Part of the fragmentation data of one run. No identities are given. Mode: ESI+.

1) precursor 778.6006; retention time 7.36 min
776.0781 2
760.5648 4
637.5554 55
512.3138 8
464.3135 2
393.2962 2
390.2783 48
389.3060 100
387.2803 4
386.2776 5
385.2758 3
292.3001 3

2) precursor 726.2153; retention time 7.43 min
708.5601 4
683.4950 4
602.5754 5
585.5204 18
546.5255 10
462.2938 15
420.3289 3
392.2831 12
390.3121 3
390.2758 29
388.2631 30
363.2944 4
339.3161 7
339.2902 100
337.2899 9
337.2730 5
337.2560 3
335.2565 8
290.2888 12
265.2471 2
264.2574 5
121.1027 3

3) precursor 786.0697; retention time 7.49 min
768.6292 23
767.6446 7
606.5800 7
605.5921 2
588.5680 7
264.2686 4
185.0765 2
184.0729 100
124.9998 3

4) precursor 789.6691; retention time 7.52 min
787.0879 20
606.5517 3
525.3717 4
524.3684 3
185.0760 37
184.9634 7
184.8512 3
184.0733 100
125.0004 10
86.0981 4

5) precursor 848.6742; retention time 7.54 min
790.6207 34
789.6188 5
663.6185 100
662.6148 19
661.6102 13
184.0730 4

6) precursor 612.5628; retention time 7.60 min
595.5207 9
577.5106 100
576.5065 4
575.5051 3
357.0691 6
356.0709 3
355.0699 3
341.2965 17
340.2934 25
339.2866 19
338.2794 10
337.2743 5
315.2810 7
314.2772 12
313.2677 19
312.2617 22
311.2586 13

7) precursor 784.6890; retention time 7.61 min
766.6459 37
622.6120 100
604.6010 75
603.5887 4
586.5884 7
339.2920 2
284.2959 5
263.2572 4
262.2531 5

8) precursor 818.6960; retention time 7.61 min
801.6636 82
760.5836 31
656.6192 10
639.6110 100
638.6082 22
633.5787 35
621.6017 51
620.5943 11
603.5878 3
184.0730 6

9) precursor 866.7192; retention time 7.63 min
866.7113 100
863.9367 1
808.6655 4
790.6542 17
681.5865 2
646.6085 1
628.5977 7
610.5885 2
264.2693 1
262.2531 1
262.0520 2
185.0763 2
184.0730 6
59.0632 2

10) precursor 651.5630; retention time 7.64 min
634.5302 5
634.5000 26
633.5958 71
616.4750 5
615.6273 5
615.5948 18
615.5707 13
603.5777 5
574.4900 76
546.4645 14
407.3178 7
380.2864 100
379.2823 62
354.2718 59
353.2726 41
281.2617 4
264.2458 4
263.2444 21
262.2560 18
245.2289 5
135.1209 5
59.0625 99

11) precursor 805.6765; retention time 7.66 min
805.6691 100
788.6578 8
770.6418 1
747.6053 12
664.5720 9
643.6293 2
642.6234 1
641.6236 1
626.6061 9
625.6122 1
620.5724 1
608.5878 7
607.5654 1
606.5529 2
537.3138 1
414.3072 15
413.3054 11
393.2954 5
392.2910 6
342.3069 1
185.0777 1
184.0734 25

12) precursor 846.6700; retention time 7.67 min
829.6933 3
788.6143 95
667.6407 4
661.6106 100
184.0740 12

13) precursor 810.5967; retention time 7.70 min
810.5922 14
792.6616 24
751.5223 11
648.6260 100
630.6154 68
629.6029 3
627.5309 6
612.6019 6
284.2943 3
264.2675 2
184.0730 2

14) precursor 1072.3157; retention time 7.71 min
1072.3051 100
1037.2671 9
1037.2378 3
799.1659 3
788.6417 7
788.6121 12
788.5856 11
667.1675 3
519.1367 6
503.1033 8
445.1201 13
429.0873 13
371.1068 18
355.0704 16
355.0385 2
341.0212 3
299.0570 2
297.0822 3
295.1259 2
281.0538 6
223.0657 3
184.0730 4

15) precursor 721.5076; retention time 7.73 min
721.5063 100
704.5062 1
606.5571 14
602.5293 1
580.5261 2
185.0746 1
184.0730 9
59.0626 4

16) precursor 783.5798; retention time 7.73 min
781.1335 3
765.6420 35
642.5832 13
621.6014 34
620.5966 6
605.6056 15
604.6034 3
603.5905 100
602.5881 20
591.5910 13
394.3002 5
393.2970 5
392.3118 8
391.3110 12
390.3083 12
389.3046 5
282.2797 3
265.2730 24
264.2693 36
262.2525 3
253.2709 3
252.2694 5

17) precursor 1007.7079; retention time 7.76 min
1007.7096 19
813.6827 100
184.0734 12

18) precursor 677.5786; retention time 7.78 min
677.5690 100
660.5261 7
659.5986 2
600.5311 1
600.5139 2
600.4942 2
599.5061 4
572.4844 5
572.4609 1
406.3034 2
405.2962 1
382.3011 4
381.2927 4
380.2859 15
379.3009 3
379.2862 16
378.0944 2
263.2386 1
245.2292 2
59.0624 22

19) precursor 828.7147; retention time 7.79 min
810.6710 100
768.5234 2
666.6364 10
648.6205 38
647.6154 11
646.6144 5
632.6226 4
631.6214 2
630.6095 31
629.6047 10
628.6011 6
618.6084 6
617.6046 2
266.2761 3
265.2724 8
264.2693 9
184.0736 5

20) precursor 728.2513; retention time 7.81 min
710.5410 9
587.5920 4
587.5438 36
569.5292 3
462.2993 11
446.3257 3
390.2752 57
339.2886 100
305.2843 3
292.3029 5
265.2498 3

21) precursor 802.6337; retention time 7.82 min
802.6409 96
784.6556 100
783.6547 3
782.6507 2
640.6138 5
622.6049 38
621.6016 13
620.5963 6
606.6093 5
604.5929 34
603.5898 12
602.5826 7
592.5941 6
591.5902 2
266.2756 4
265.2728 10
264.2693 11
184.0741 23

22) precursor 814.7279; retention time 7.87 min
812.0758 13
796.6752 27
652.6226 4
634.6107 3
613.6100 2
185.0759 36
184.9637 7
184.8512 4
184.0734 100
125.0004 9
86.0981 4

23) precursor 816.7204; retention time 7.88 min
814.0709 5
798.6850 7
654.6320 2
187.0811 3
186.0785 28
185.0772 41
184.0741 100
124.9999 3

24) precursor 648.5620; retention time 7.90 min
648.5574 13
631.5278 7
630.6170 100
613.5171 4
612.6058 11
600.6104 3
361.2747 4
327.2894 18
287.2369 3
282.2798 7
269.2266 2
264.2687 44
252.2684 4

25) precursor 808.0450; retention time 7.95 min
792.6685 11
790.6575 13
789.5964 14
749.6321 8
666.5875 43
646.6081 30
645.6509 14
630.6322 10
630.6088 14
628.6012 100
616.5976 15
447.3419 9
416.3253 72
415.3217 47
393.2964 31
392.2912 28
388.2961 12
362.2760 8
361.2741 9
264.2706 12
262.2509 32
184.0725 10

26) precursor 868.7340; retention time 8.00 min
868.7299 100
865.9507 1
810.6772 8
792.6683 28
648.6249 2
630.6157 13
612.6066 3
264.2677 3
184.0726 1
59.0626 4

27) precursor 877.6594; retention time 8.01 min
877.6569 94
819.6526 20
818.6564 4
692.6508 100
691.6477 24
690.6465 27
689.6397 8
184.0734 2

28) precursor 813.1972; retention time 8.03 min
811.0734 4
795.6790 15
794.6776 39
651.6467 6
650.6433 17
633.6314 7
632.6284 27
631.6229 5
630.6163 2
614.6151 6
265.2719 5
264.2674 7
263.2566 2
262.2533 2
184.0731 100
124.9996 3

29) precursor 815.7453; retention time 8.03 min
813.0822 12
797.6646 100
653.6266 6
635.6147 54
634.6105 9
632.6298 2
619.6193 7
617.6036 42
616.6010 8
605.6044 9
265.2713 9
264.2679 13
252.2682 2
186.0771 5
185.0750 12
184.9629 6
184.8506 3
184.0727 86
124.9997 8
86.0975 3

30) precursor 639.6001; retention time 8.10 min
622.5477 11
604.5358 100
603.5310 2
342.3080 13
341.3053 11
340.2931 65
339.2895 58
338.2774 11
337.2737 10

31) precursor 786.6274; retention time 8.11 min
768.6662 6
624.6257 100
606.6157 57
588.6070 6
340.3583 6
302.3062 5
284.2955 10
266.2849 4

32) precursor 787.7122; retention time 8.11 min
769.6665 6
625.6304 100
624.6279 25
607.6201 61
606.6176 17
589.6075 4
341.3610 2
340.3568 3
302.3069 2
285.2980 4
284.2958 5
266.2851 2
184.0736 39

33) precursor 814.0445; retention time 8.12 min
811.0773 3
796.6642 3
795.6790 13
652.6469 2
651.6456 100
650.6432 21
634.6255 3
633.6348 70
632.6319 17
615.6255 5
302.3059 2
285.2980 3
284.2950 6
266.2841 2
184.0735 77
125.0001 4

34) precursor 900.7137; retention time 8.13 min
900.7006 28
842.6596 100
715.6558 19
184.0730 10

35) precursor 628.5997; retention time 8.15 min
628.5980 100
626.5913 1
610.5974 7
610.5543 1
593.5443 2
396.3102 2
342.3091 6
341.3035 6
340.2972 1
329.2976 1
328.2885 1
288.2372 1
287.2406 2
282.2799 4
280.2628 4
270.2270 1
269.2229 2
267.2621 1
264.2702 18
262.2533 22
252.2674 1
250.2541 2

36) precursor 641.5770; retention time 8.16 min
641.5770 58
624.5506 6
606.5406 100
605.5422 6
604.5401 6
344.3134 11
343.3102 23
342.3056 26
341.3001 18
340.2867 19
339.2809 23
338.2762 18
337.2718 6
264.2368 2

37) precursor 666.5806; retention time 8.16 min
649.5545 15
648.6269 100
631.5522 20
630.6111 7
384.3866 5
368.3257 3
367.3117 2
364.2739 2
363.2817 3
345.3155 4
344.3141 11
343.3112 11
342.3061 9
341.3058 3
340.2939 2
339.2836 3
338.2804 2
337.2756 2
289.2427 3
282.2790 6
264.2662 5

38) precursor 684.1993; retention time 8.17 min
684.1997 100
681.9801 1
667.5422 1
667.1739 1
489.0657 1
489.0370 1
445.1047 2
429.0887 30
400.9885 2
359.0237 1
355.0681 13
341.0179 18
295.1034 1
281.0490 4
266.9970 3
225.0479 1
221.0832 5
207.0341 3
149.0447 1
147.0651 2
73.0476 1

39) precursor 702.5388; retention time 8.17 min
702.5387 100
684.5762 2
667.5920 3
597.5190 2
561.5209 17
462.2942 2
436.2950 2
419.2534 6
392.2946 3
390.2728 7
364.2565 16
341.2956 1
339.2881 32
327.2757 1
313.2714 16
311.2552 3
305.2855 1
292.2932 1
279.2751 1
266.2796 2
265.2476 2
135.1126 1

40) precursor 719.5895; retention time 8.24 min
719.5857 100
659.4833 5
620.5991 2
604.5300 9
578.5195 20
577.5336 1
341.3034 2
312.2939 2
308.2988 1
185.0811 1
184.0715 13
59.0622 13

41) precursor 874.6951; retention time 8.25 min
816.6447 49
689.6415 100
184.0725 6

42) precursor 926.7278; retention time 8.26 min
868.6746 100
866.6285 11
732.5570 2
508.3651 19
448.3452 7
184.0723 9

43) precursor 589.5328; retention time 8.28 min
589.5283 100
550.6259 69
298.3363 2
59.0627 56

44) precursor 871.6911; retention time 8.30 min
871.6912 100
854.7059 50
853.7006 2
836.6967 94
813.6857 12
692.6531 5
674.6435 32
658.6459 2
656.6326 25
644.6349 4
264.2691 4
185.0773 3
184.0730 9

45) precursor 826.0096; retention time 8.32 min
807.6884 100
663.6490 5
645.6355 39
644.6329 6
629.6432 2
627.6239 13
264.2673 2
263.2554 7
262.2528 11

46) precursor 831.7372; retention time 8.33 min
828.9938 3
814.6987 11
813.6893 100
811.6810 4
796.6899 15
669.6540 11
668.6526 2
651.6387 29
650.6336 11
649.6298 9
635.6429 2
634.6382 7
633.6275 23
632.6230 10
631.6196 9
621.6269 3
266.2752 4
265.2719 8
264.2683 6
185.0761 9
184.0731 51

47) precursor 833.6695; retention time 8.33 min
833.6757 100
831.6633 1
816.6921 4
815.6944 6
798.6901 2
775.6393 1
690.6467 11
689.6418 1
671.6645 1
654.6354 1
653.6483 2
652.6566 1
651.6372 1
648.6028 1
636.6376 2
635.6282 1
634.6284 1
633.6265 2
265.2700 1
186.0772 2
185.0762 3
184.0729 13

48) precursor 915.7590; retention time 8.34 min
915.7509 97
857.6780 100
856.6912 5
828.6905 23
816.7077 3
816.6495 27
813.7048 5
812.6931 11
810.6783 91
798.7019 4
795.6882 5
795.6626 2
794.6860 17
666.6397 3
648.6266 30
633.6393 3
632.6307 10
630.6151 24
618.6077 4
264.2668 9
184.0721 12

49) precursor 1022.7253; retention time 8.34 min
1022.7174 100
1004.8996 1
1004.8711 1
1004.8207 1
830.6736 2
828.7690 1
828.7031 30
827.7223 2
827.6945 2
812.7015 1
810.6780 18
794.6766 1
648.6427 1
648.6183 4
632.6373 1
630.6213 3
264.2686 1
195.0355 34
184.0726 5
116.9673 2

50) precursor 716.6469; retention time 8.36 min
699.6052 10
681.6006 100
607.5761 7
575.5300 3
575.4985 2
415.3388 9
397.3272 3
378.2704 2
341.3016 28
339.2912 7
267.2693 4

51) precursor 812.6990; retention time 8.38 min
812.6880 18
810.0881 3
796.9588 7
796.7474 8
796.5284 10
796.2867 6
795.8992 3
795.8686 6
794.6773 100
792.1379 5
650.6386 18
634.2780 3
632.6266 87
630.6044 2
616.6342 14
614.6172 45
602.6199 13
444.3302 3
368.3875 6
282.2778 9
264.2666 25
252.2674 7

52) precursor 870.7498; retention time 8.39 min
870.7410 100
867.9533 2
812.6939 15
794.6833 50
650.6411 3
632.6321 23
614.6211 6
264.2686 6
184.0727 4
59.0628 7

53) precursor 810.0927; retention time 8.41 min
808.0295 11
792.6649 100
792.6192 20
791.6567 6
669.6147 63
669.5771 12
668.6005 18
662.6129 10
630.6180 78
629.6034 8
623.6205 5
612.6090 7
544.3699 9
421.3635 56
419.3518 48
417.3321 6
392.2894 17
390.2726 52
362.2802 9
264.2661 36
252.2656 14
184.0713 16

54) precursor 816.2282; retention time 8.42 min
798.6910 5
797.6921 19
635.6408 4
634.6372 2
265.2717 3
264.2679 3
185.0755 6
184.0727 100
124.9996 5
86.0975 2

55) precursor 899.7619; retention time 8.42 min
899.7604 38
841.7178 9
812.6935 55
794.6869 100
650.6463 6
632.6332 40
614.6219 12
264.2674 13
184.0729 3

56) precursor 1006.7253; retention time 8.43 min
1006.7224 100
812.6942 21
794.6870 46
650.6392 3
632.6309 18
614.6245 4
264.2690 4
195.0359 32
116.9679 2

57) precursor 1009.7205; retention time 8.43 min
1009.7248 21
815.6971 100
184.0728 13

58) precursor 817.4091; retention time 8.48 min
815.0807 5
799.6938 9
782.6493 2
195.0352 3
186.0779 12
185.0764 37
184.0734 100
125.0001 4

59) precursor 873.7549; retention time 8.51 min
856.7190 73
815.6973 71
694.6676 100
688.6263 16
676.6570 43
658.6457 2
653.6566 2
186.0768 7
185.0754 12
184.0724 45

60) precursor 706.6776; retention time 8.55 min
706.6798 50
689.5714 14
689.5363 3
671.5584 5
630.6065 3
601.5114 26
591.5375 3
573.4851 100
565.5514 5
463.3743 5
437.3623 2
435.3450 92
409.3306 89
407.3139 24
337.2746 3
319.2629 3
311.2545 2
264.2704 9
263.2356 6
184.0724 32
135.1143 2
59.0617 8

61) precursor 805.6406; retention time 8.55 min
805.6439 100
690.6487 2
664.6205 87
663.6204 16
662.6156 20
661.6116 8
643.6360 2
185.0766 2
184.0728 6

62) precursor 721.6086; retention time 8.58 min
721.6040 100
704.5286 3
661.4924 8
634.6328 2
606.5538 76
605.5431 2
321.2141 5
321.1996 3
284.3008 5
264.2654 2
185.0768 4
184.0866 3
184.0739 7
59.0622 13

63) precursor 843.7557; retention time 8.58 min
826.7118 36
825.7017 64
808.7011 50
681.6712 4
664.6623 3
663.6463 22
662.6404 3
647.6555 2
646.6460 21
645.6354 20
644.6331 2
633.6372 3
628.6389 6
265.2722 3
264.2693 9
185.0762 9
184.0735 100

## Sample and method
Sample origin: Mus musculus
Time: 36 weeks of age
Treatment: control diet
Genotype: wild type
Strain: BKS (C57BLKS/J)
Method: QTOF positive mode
Material: sciatic nerve
Title: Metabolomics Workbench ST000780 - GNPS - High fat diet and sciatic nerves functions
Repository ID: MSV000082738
